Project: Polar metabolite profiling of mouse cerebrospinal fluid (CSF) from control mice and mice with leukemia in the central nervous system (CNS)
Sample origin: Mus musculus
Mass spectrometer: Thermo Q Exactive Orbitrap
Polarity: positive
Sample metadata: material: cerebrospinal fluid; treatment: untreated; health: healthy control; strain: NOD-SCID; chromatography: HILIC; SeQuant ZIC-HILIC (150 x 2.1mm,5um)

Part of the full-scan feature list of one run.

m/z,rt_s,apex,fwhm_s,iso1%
374.289,116,1.0e6,9,-
346.258,116,8.7e5,9,-
314.195,116,7.2e5,8,-
571.958,116,6.8e5,8,-
390.284,116,6.6e5,6,-
353.252,116,5.8e5,6,-
101.060,116,5.6e5,9,-
358.221,116,5.1e5,8,-
279.195,116,4.3e5,8,-
115.075,116,3.7e5,17,-
626.373,117,2.4e6,14,35
758.450,117,2.3e6,19,41
398.099,117,2.0e6,8,-
596.362,117,2.0e6,16,31
173.081,117,1.8e6,8,-
361.094,117,1.8e6,8,-
632.383,117,1.8e6,13,-
274.110,117,1.6e6,6,-
113.059,117,1.4e6,9,-
335.220,117,1.4e6,14,-
582.347,117,1.2e6,9,-
672.408,117,8.0e5,14,-
740.462,117,7.6e5,11,-
438.305,117,7.4e5,11,-
337.103,117,6.7e5,13,-
423.274,117,6.0e5,14,-
558.267,119,2.5e6,9,-
252.078,119,2.2e6,16,-
234.133,119,1.6e6,9,-
378.987,119,1.5e6,11,-
691.428,119,1.4e6,19,-
372.222,119,1.4e6,8,-
403.279,119,1.3e6,11,-
295.211,119,1.3e6,6,-
636.340,119,1.2e6,11,-
238.062,119,1.1e6,10,-
411.277,119,8.3e5,14,-
332.242,119,7.9e5,16,-
628.381,119,7.8e5,16,-
546.268,120,1.9e6,8,-
298.101,120,1.2e6,14,-
676.409,120,8.4e5,17,-
544.252,122,2.1e6,11,-
238.058,122,1.9e6,16,-
238.132,122,1.8e6,19,-
656.383,122,1.8e6,13,-
251.163,122,1.8e6,14,-
116.062,122,1.7e6,6,-
700.409,122,1.5e6,13,-
210.148,122,1.4e6,8,-
238.137,122,1.4e6,11,-
431.224,122,1.3e6,10,-
744.436,122,1.1e6,13,-
284.169,122,1.1e6,8,-
154.023,122,1.1e6,26,-
167.044,122,1.0e6,26,-
338.216,122,9.8e5,11,-
655.302,122,9.4e5,9,-
209.153,122,8.2e5,14,-
254.075,122,7.3e5,19,-
415.252,124,1.9e6,14,-
412.253,124,1.9e6,8,-
242.174,124,1.5e6,16,-
129.070,124,1.4e6,19,-
387.198,124,1.4e6,6,-
128.062,125,2.3e6,18,-
183.101,125,2.2e6,11,-
460.310,125,1.9e6,10,-
141.010,125,1.7e6,24,-
314.217,125,9.0e5,11,-
237.997,127,2.6e6,13,-
244.189,127,2.2e6,8,-
416.284,127,2.2e6,11,-
360.201,127,2.2e6,14,-
240.196,127,2.1e6,16,-
393.208,127,1.5e6,11,-
164.034,127,1.4e6,11,-
638.285,127,9.4e5,11,-
129.065,127,7.6e5,10,-
130.077,127,7.2e5,16,-
193.143,128,2.5e6,11,-
221.169,128,1.8e6,16,-
289.109,128,1.6e6,13,-
348.064,128,1.3e6,14,-
167.007,128,1.3e6,19,-
154.077,128,1.2e6,16,-
91.697,128,7.0e5,27,-
362.253,128,6.6e5,22,-
349.182,130,2.5e6,10,-
699.224,130,2.4e6,6,-
165.028,130,2.1e6,22,-
305.156,130,2.0e6,10,-
446.258,130,2.0e6,6,-
305.104,130,1.8e6,13,-
213.097,130,1.4e6,16,-
263.134,130,1.4e6,11,-
486.210,130,1.3e6,10,-
153.070,130,1.2e6,16,-
256.101,130,9.6e5,21,-
616.283,130,8.3e5,8,-
